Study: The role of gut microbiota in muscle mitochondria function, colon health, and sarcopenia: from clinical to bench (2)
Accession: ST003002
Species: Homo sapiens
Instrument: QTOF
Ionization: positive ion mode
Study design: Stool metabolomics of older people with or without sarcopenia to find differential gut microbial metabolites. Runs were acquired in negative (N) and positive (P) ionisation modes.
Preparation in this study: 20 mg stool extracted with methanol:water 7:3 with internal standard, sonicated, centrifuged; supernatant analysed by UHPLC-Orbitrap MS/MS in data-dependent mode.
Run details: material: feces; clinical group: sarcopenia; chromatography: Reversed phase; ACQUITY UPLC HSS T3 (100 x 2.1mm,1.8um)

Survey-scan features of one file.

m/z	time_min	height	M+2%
503.333	9.78	1.2e3	-
505.349	9.78	1.0e3	-
529.349	9.78	6.9e2	-
557.380	9.78	6.4e2	-
647.447	9.78	4.8e2	-
559.394	9.78	4.5e2	-
517.349	9.78	4.1e2	-
549.375	9.78	4.0e2	-
631.452	9.78	3.8e2	-
629.436	9.78	3.9e2	-
441.334	9.78	3.3e2	-
459.308	9.78	2.8e2	-
313.274	9.79	1.0e3	-
331.284	9.79	5.2e2	-
281.248	9.79	4.6e2	-
545.345	9.79	3.4e2	-
604.405	9.80	4.3e2	-
338.309	9.80	3.3e2	-
349.273	9.82	5.2e2	-
104.993	9.82	4.3e2	-
81.070	9.82	3.4e2	-
570.456	9.82	3.1e2	-
475.341	9.82	2.9e2	-
445.330	9.82	2.5e2	-
509.217	9.83	5.8e2	-
223.169	9.83	4.3e2	-
459.346	9.83	4.1e2	-
385.346	9.83	3.5e2	-
345.237	9.84	1.2e3	-
606.507	9.84	5.3e2	-
645.501	9.84	3.5e2	-
477.319	9.84	3.0e2	-
333.203	9.84	2.7e2	-
429.375	9.85	4.7e2	-
491.372	9.85	4.3e2	-
364.332	9.85	4.1e2	-
463.340	9.85	3.7e2	-
427.244	9.85	2.8e2	-
265.252	9.86	3.9e2	-
229.141	9.86	3.1e2	-
552.272	9.87	5.2e2	-
295.227	9.87	3.1e2	-
504.337	9.87	2.9e2	-
413.341	9.88	3.4e2	-
614.481	9.88	2.6e2	-
427.357	9.89	6.5e2	-
297.242	9.89	5.0e2	-
425.340	9.89	4.9e2	-
319.224	9.89	4.3e2	-
499.375	9.89	3.2e2	-
487.339	9.90	3.4e2	-
467.349	9.91	4.6e2	-
485.323	9.91	4.3e2	-
441.298	9.91	3.2e2	-
549.375	9.91	3.2e2	-
573.375	9.91	2.5e2	-
502.361	9.91	2.5e2	-
531.365	9.92	1.3e3	-
417.299	9.92	1.2e3	-
433.331	9.92	8.5e2	-
559.395	9.92	6.2e2	-
457.326	9.92	5.0e2	-
455.314	9.92	4.7e2	-
533.380	9.92	4.4e2	-
481.291	9.92	6.7e2	-
357.278	9.92	3.5e2	-
471.308	9.92	3.3e2	-
459.306	9.92	3.3e2	-
577.405	9.92	3.3e2	-
547.359	9.92	3.0e2	-
454.389	9.93	8.4e2	-
463.340	9.96	3.9e2	-
281.246	9.96	3.4e2	-
732.546	9.96	2.9e2	-
107.967	9.97	5.3e2	-
80.948	9.99	3.5e2	-
87.044	10.00	1.5e3	-
644.493	10.00	9.6e2	-
205.143	10.01	6.2e2	-
228.129	10.01	4.8e2	-
223.169	10.01	4.4e2	-
104.993	10.01	4.4e2	-
163.133	10.01	4.3e2	-
339.253	10.01	3.5e2	-
524.370	10.01	3.3e2	-
361.234	10.01	2.9e2	-
417.336	10.02	1.1e3	-
614.482	10.02	2.9e2	-
649.449	10.03	3.3e2	-
305.244	10.04	5.4e2	-
645.496	10.04	3.1e2	-
600.467	10.05	1.5e3	-
820.597	10.05	5.2e2	-
419.279	10.06	4.1e2	-
441.261	10.06	3.6e2	-
561.396	10.07	5.9e2	-
776.571	10.07	5.5e2	-
456.335	10.07	3.1e2	-
281.247	10.08	1.4e3	-
323.294	10.08	8.6e2	-
605.423	10.08	5.1e2	-
343.222	10.09	1.1e3	-
299.258	10.09	1.0e3	-
363.287	10.09	8.3e2	-
746.524	10.09	8.3e2	-
344.316	10.10	9.6e2	-
455.333	10.10	8.3e2	-
517.370	10.10	7.5e2	-
207.159	10.10	2.9e2	-
407.362	10.11	6.2e2	-
357.278	10.11	3.4e2	-
427.318	10.11	3.0e2	-
485.323	10.12	9.6e2	-
513.418	10.12	6.2e2	-
732.545	10.12	6.0e2	-
707.453	10.12	5.0e2	-
466.353	10.12	4.2e2	-
663.428	10.13	7.5e2	-
473.344	10.14	1.2e3	-
688.519	10.14	5.8e2	-
229.141	10.15	3.3e2	-
239.149	10.15	2.6e2	-
619.402	10.16	8.3e2	-
430.322	10.16	3.6e2	-
445.331	10.17	1.0e3	-
336.311	10.17	3.3e2	-
575.377	10.18	7.0e2	-
195.122	10.18	4.0e2	-
380.336	10.20	9.9e2	-
441.372	10.20	4.5e2	-
341.266	10.20	3.9e2	-
480.405	10.20	3.3e2	-
526.394	10.20	3.1e2	-
443.351	10.21	1.4e3	-
385.346	10.21	3.5e2	-
425.340	10.21	2.9e2	-
385.292	10.22	9.7e2	-
529.889	10.22	5.1e2	-
89.059	10.22	4.2e2	-
461.362	10.22	1.3e3	-
441.260	10.24	1.2e3	-
526.430	10.24	3.9e2	-
207.159	10.24	2.8e2	-
419.279	10.25	1.2e3	-
574.318	10.25	1.1e3	-
557.292	10.26	4.3e2	-
579.274	10.26	4.2e2	-
229.141	10.27	3.3e2	-
438.379	10.27	3.2e2	-
440.337	10.30	5.6e2	-
158.964	10.30	3.2e2	-
80.948	10.30	2.6e2	-
559.396	10.31	3.2e2	-
475.341	10.31	2.6e2	-
280.263	10.34	1.3e3	-
336.324	10.34	4.4e2	-
457.329	10.34	3.1e2	-
441.297	10.35	1.1e3	-
431.352	10.35	5.2e2	-
436.341	10.36	7.3e2	-
505.349	10.37	3.1e2	-
533.380	10.37	4.2e2	-
415.320	10.38	8.3e2	-
300.290	10.39	1.1e3	-
404.291	10.39	6.1e2	-
425.341	10.40	3.5e2	-
429.327	10.40	3.1e2	-
403.284	10.40	3.0e2	-
455.314	10.41	5.3e2	-
538.386	10.41	5.8e2	-
421.378	10.41	3.7e2	-
631.452	10.41	3.0e2	-
427.356	10.43	6.6e2	-
335.258	10.43	4.6e2	-
434.281	10.44	3.9e2	-
207.159	10.44	3.0e2	-
435.287	10.45	3.3e2	-
616.410	10.46	4.3e2	-
536.238	10.46	4.1e2	-
223.205	10.46	3.7e2	-
479.312	10.47	4.7e2	-
615.402	10.47	3.6e2	-
421.310	10.49	5.6e2	-
790.586	10.49	2.4e2	-
370.332	10.50	6.0e2	-
746.561	10.50	5.1e2	-
352.321	10.51	1.1e3	-
429.320	10.51	3.4e2	-
703.537	10.53	3.4e2	-
423.289	10.53	3.1e2	-
475.340	10.53	2.3e2	-
485.323	10.54	8.5e2	-
531.367	10.54	3.5e2	-
479.275	10.54	2.7e2	-
357.279	10.55	1.1e3	-
535.233	10.55	4.9e2	-
381.299	10.55	4.3e2	-
431.315	10.55	4.3e2	-
505.349	10.55	3.4e2	-
457.293	10.56	3.9e2	-
631.452	10.56	3.4e2	-
702.535	10.56	9.7e2	-
402.230	10.58	6.9e2	-
387.206	10.58	5.4e2	-
598.401	10.59	3.9e2	-
415.319	10.59	2.4e2	-
130.159	10.60	5.4e2	-
367.282	10.60	4.2e2	-
441.335	10.61	4.1e2	-
374.303	10.61	3.7e2	-
663.462	10.61	4.4e2	-
427.356	10.61	4.1e2	-
309.242	10.61	3.8e2	-
576.415	10.61	3.4e2	-
441.371	10.62	3.9e2	-
445.366	10.64	8.2e2	-
619.437	10.64	6.3e2	-
415.356	10.64	5.1e2	-
423.361	10.64	5.0e2	-
575.412	10.65	9.7e2	-
533.381	10.65	4.0e2	-
326.305	10.66	1.2e3	-
571.460	10.66	1.2e3	-
372.347	10.66	3.2e2	-
358.274	10.68	6.7e2	-
479.275	10.68	3.6e2	-
484.410	10.68	3.1e2	-
572.462	10.68	3.1e2	-
441.299	10.69	3.5e2	-
158.964	10.69	3.4e2	-
327.201	10.69	3.3e2	-
531.385	10.70	1.4e3	-
239.149	10.70	6.5e2	-
787.546	10.70	3.3e2	-
439.382	10.71	9.9e2	-
765.563	10.71	3.6e2	-
417.336	10.72	1.1e3	-
283.175	10.72	3.5e2	-
377.326	10.73	6.3e2	-
584.422	10.74	1.1e3	-
675.554	10.74	3.5e2	-
488.363	10.75	5.4e2	-
89.060	10.75	5.1e2	-
461.361	10.75	4.0e2	-
559.395	10.76	3.6e2	-
349.273	10.77	9.9e2	-
389.266	10.77	7.0e2	-
350.326	10.77	6.8e2	-
195.122	10.77	6.0e2	-
355.281	10.78	6.2e2	-
469.328	10.78	4.5e2	-
151.096	10.79	5.3e2	-
333.300	10.79	2.7e2	-
560.368	10.80	4.3e2	-
372.347	10.82	1.1e3	-
366.337	10.85	1.3e3	-
550.256	10.85	7.9e2	-
501.354	10.85	6.0e2	-
425.341	10.85	4.3e2	-
384.347	10.86	6.9e2	-
533.380	10.86	3.7e2	-
419.360	10.87	9.2e2	-
447.346	10.89	2.4e2	-
409.379	10.90	7.6e2	-
548.300	10.93	7.3e2	-
357.279	10.94	1.0e3	-
499.338	10.94	3.9e2	-
553.255	10.95	4.6e2	-
415.320	10.95	3.4e2	-
279.232	10.96	5.5e2	-
542.383	10.97	7.6e2	-
654.330	10.98	8.7e2	-
702.534	10.98	3.4e2	-
637.303	10.99	4.9e2	-
573.450	11.02	4.0e2	-
414.341	11.03	7.9e2	-
600.416	11.03	4.3e2	-
471.344	11.03	3.7e2	-
690.565	11.03	3.4e2	-
469.327	11.03	3.1e2	-
447.346	11.03	2.9e2	-
548.240	11.04	5.2e2	-
585.422	11.04	3.9e2	-
533.382	11.04	2.8e2	-
561.410	11.04	2.7e2	-
549.246	11.05	4.7e2	-
425.341	11.05	3.5e2	-
613.442	11.05	3.5e2	-
633.467	11.05	4.5e2	-
559.396	11.05	4.1e2	-
439.320	11.06	4.2e2	-
672.524	11.07	6.9e2	-
423.394	11.09	3.7e2	-
513.319	11.10	3.1e2	-
663.454	11.10	3.2e2	-
369.297	11.13	5.9e2	-
716.549	11.14	4.3e2	-
589.429	11.14	3.8e2	-
730.529	11.14	3.7e2	-
158.964	11.14	3.2e2	-
386.362	11.15	7.7e2	-
411.394	11.15	7.0e2	-
686.502	11.15	4.2e2	-
642.477	11.16	4.2e2	-
633.457	11.16	2.7e2	-
417.299	11.17	4.0e2	-
431.351	11.18	2.9e2	-
629.437	11.18	2.3e2	-
628.498	11.19	1.1e3	-
441.372	11.19	4.7e2	-
429.373	11.19	2.9e2	-
663.454	11.20	3.0e2	-
239.149	11.20	4.1e2	-
409.371	11.20	3.9e2	-
443.343	11.21	5.0e2	-
553.279	11.22	6.0e2	-
575.466	11.22	5.9e2	-
608.285	11.23	1.3e3	-
552.272	11.23	5.5e2	-
535.269	11.23	5.2e2	-
569.274	11.23	4.8e2	-
195.122	11.23	3.9e2	-
391.341	11.23	3.8e2	-
760.575	11.23	2.7e2	-
443.388	11.24	3.8e2	-
425.376	11.25	3.4e2	-
615.460	11.25	3.4e2	-
87.044	11.25	6.4e2	-
545.401	11.26	5.9e2	-
600.466	11.26	3.1e2	-
716.550	11.26	2.9e2	-
501.375	11.27	8.4e2	-
483.380	11.27	3.9e2	-
497.423	11.28	6.5e2	-
453.397	11.28	6.0e2	-
408.368	11.30	1.4e3	-
364.342	11.30	4.1e2	-
158.964	11.31	3.2e2	-
227.126	11.32	1.3e3	-
413.324	11.32	9.7e2	-
151.096	11.33	3.5e2	-
330.300	11.35	6.4e2	-
281.247	11.35	5.7e2	-
529.889	11.35	2.5e2	-
335.255	11.35	1.4e3	-
527.433	11.36	2.9e2	-
185.115	11.37	7.6e2	-
565.280	11.37	4.2e2	-
584.422	11.37	4.0e2	-
416.324	11.43	3.9e2	-
635.485	11.45	4.5e2	-
411.362	11.46	1.0e3	-
592.266	11.46	8.9e2	-
328.321	11.46	6.8e2	-
561.410	11.46	3.1e2	-
525.354	11.48	4.2e2	-
520.399	11.49	1.1e3	-
357.279	11.49	5.1e2	-
567.295	11.50	5.4e2	-
575.466	11.50	4.9e2	-
671.380	11.50	4.0e2	-
429.336	11.52	1.4e3	-
658.508	11.53	3.1e2	-
425.304	11.54	7.9e2	-
413.324	11.54	3.2e2	-
468.388	11.54	2.9e2	-
165.091	11.55	1.4e3	-
205.122	11.55	3.3e2	-
443.339	11.56	4.6e2	-
501.376	11.56	3.2e2	-
645.470	11.56	2.3e2	-
447.286	11.57	8.4e2	-
417.335	11.57	4.6e2	-
663.454	11.57	4.2e2	-
635.484	11.58	3.0e2	-
455.314	11.59	1.3e3	-
529.889	11.59	3.4e2	-
512.414	11.59	2.8e2	-
418.342	11.59	4.7e2	-
415.320	11.60	1.4e3	-
107.967	11.60	3.4e2	-
600.466	11.60	3.2e2	-
87.044	11.62	3.1e2	-
227.126	11.63	1.1e3	-
185.115	11.63	6.7e2	-
411.393	11.64	6.2e2	-
433.376	11.64	4.7e2	-
395.313	11.67	7.0e2	-
614.446	11.68	3.3e2	-
616.461	11.68	3.1e2	-
597.447	11.69	3.3e2	-
613.443	11.70	8.7e2	-
615.458	11.70	8.3e2	-
568.426	11.70	3.3e2	-
617.473	11.71	2.2e2	-
575.465	11.72	3.9e2	-
645.468	11.72	3.3e2	-
512.415	11.73	3.2e2	-
573.411	11.74	3.0e2	-
469.328	11.75	1.3e3	-
